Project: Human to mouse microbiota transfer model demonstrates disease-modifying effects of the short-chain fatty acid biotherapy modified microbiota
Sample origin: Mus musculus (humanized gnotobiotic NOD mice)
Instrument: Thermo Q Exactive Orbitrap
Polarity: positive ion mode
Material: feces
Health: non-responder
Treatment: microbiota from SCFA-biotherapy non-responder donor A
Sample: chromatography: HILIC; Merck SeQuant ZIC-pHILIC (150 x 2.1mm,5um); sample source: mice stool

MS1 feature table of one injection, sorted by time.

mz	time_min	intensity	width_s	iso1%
391.1830	15.01	1.3e6	29	-
432.2092	15.01	1.1e6	26	-
404.1553	15.02	3.7e6	19	31
288.1204	15.02	1.6e6	24	-
176.0558	15.02	1.6e6	15	-
375.1889	15.02	1.6e6	17	-
445.1935	15.04	4.9e6	31	26
219.0979	15.04	3.2e6	34	-
169.0587	15.04	1.9e6	14	-
142.0502	15.04	1.7e6	15	-
190.1191	15.04	1.7e6	15	-
414.1392	15.04	1.6e6	22	-
273.1319	15.04	1.1e6	20	-
318.1530	15.04	1.0e6	15	-
346.1344	15.04	9.9e5	15	-
236.1244	15.05	4.9e6	17	-
393.1870	15.05	3.3e6	18	-
346.2090	15.05	2.0e6	23	-
316.1628	15.05	1.7e6	26	-
369.2137	15.05	1.6e6	16	-
293.1345	15.05	1.3e6	30	-
333.1881	15.05	1.1e6	18	-
288.1561	15.05	1.0e6	19	-
120.0657	15.07	4.9e6	17	-
245.1136	15.07	4.3e6	25	-
244.1661	15.07	2.8e6	26	-
373.1734	15.07	2.1e6	20	-
172.1085	15.07	1.6e6	21	-
332.1819	15.07	1.4e6	16	-
383.1810	15.07	1.2e6	36	-
291.1192	15.07	1.2e6	22	-
147.0891	15.07	1.2e6	9	-
458.2656	15.08	3.4e6	47	-
400.2084	15.08	1.5e6	41	-
235.0927	15.10	2.1e6	15	-
259.0928	15.10	1.4e6	27	-
264.1083	15.11	4.0e6	16	-
319.1634	15.11	2.0e6	16	-
272.1334	15.13	2.5e6	15	-
272.1722	15.13	2.5e6	25	-
114.0551	15.13	1.2e6	25	-
343.2094	15.13	1.2e6	18	-
261.1085	15.13	1.0e6	19	-
303.1784	15.14	3.6e6	16	-
285.1444	15.14	2.4e6	15	-
403.1825	15.14	1.3e6	36	-
382.1967	15.14	1.0e6	23	-
342.1261	15.16	3.4e6	13	-
231.1090	15.16	3.0e6	16	-
335.0641	15.16	1.8e6	16	-
415.1831	15.16	1.7e6	9	-
315.2030	15.16	1.3e6	13	-
249.1084	15.17	1.4e6	39	-
400.1804	15.17	1.1e6	10	-
403.1352	15.17	1.0e6	36	-
250.0823	15.19	1.6e6	15	-
359.1811	15.19	1.4e6	20	-
313.1394	15.20	1.5e6	37	-
311.1605	15.22	3.5e6	24	-
371.2290	15.22	2.1e6	11	-
322.1506	15.22	2.1e6	22	-
387.1760	15.22	1.8e6	19	-
398.2020	15.22	1.7e6	15	-
248.0591	15.22	1.4e6	15	-
441.2351	15.22	1.1e6	29	-
459.2687	15.22	1.1e6	24	-
1155.5776	15.22	1.0e6	8	-
488.1983	15.22	1.0e6	50	-
578.2674	15.22	1.0e6	36	-
116.0344	15.22	1.0e6	14	-
362.1919	15.22	9.7e5	6	-
376.1832	15.23	4.4e6	16	22
286.1285	15.23	2.4e6	23	-
358.1012	15.23	1.4e6	15	-
254.1503	15.23	1.2e6	14	-
265.6377	15.23	1.2e6	5	-
347.1929	15.25	2.4e6	13	-
301.6487	15.25	2.1e6	13	-
192.0871	15.25	1.6e6	21	-
379.1869	15.25	1.4e6	17	-
338.1710	15.25	1.1e6	14	-
399.1757	15.26	2.4e6	37	-
139.0555	15.26	1.5e6	12	-
241.0818	15.26	1.1e6	30	-
174.0878	15.28	2.2e6	27	-
275.1356	15.28	2.1e6	22	-
602.2902	15.28	1.1e6	7	-
331.1254	15.30	4.3e6	16	-
118.0978	15.30	2.9e6	10	-
118.0712	15.30	2.7e6	5	-
291.1550	15.30	2.6e6	34	-
88.0394	15.30	9.8e5	16	-
118.0934	15.31	3.9e6	18	-
130.1592	15.31	3.8e6	34	-
134.0814	15.31	3.6e6	17	-
386.2038	15.31	1.9e6	17	-
296.1607	15.31	1.5e6	20	-
223.0930	15.31	1.1e6	16	-
118.1011	15.33	4.1e6	5	-
118.0743	15.33	2.9e6	12	-
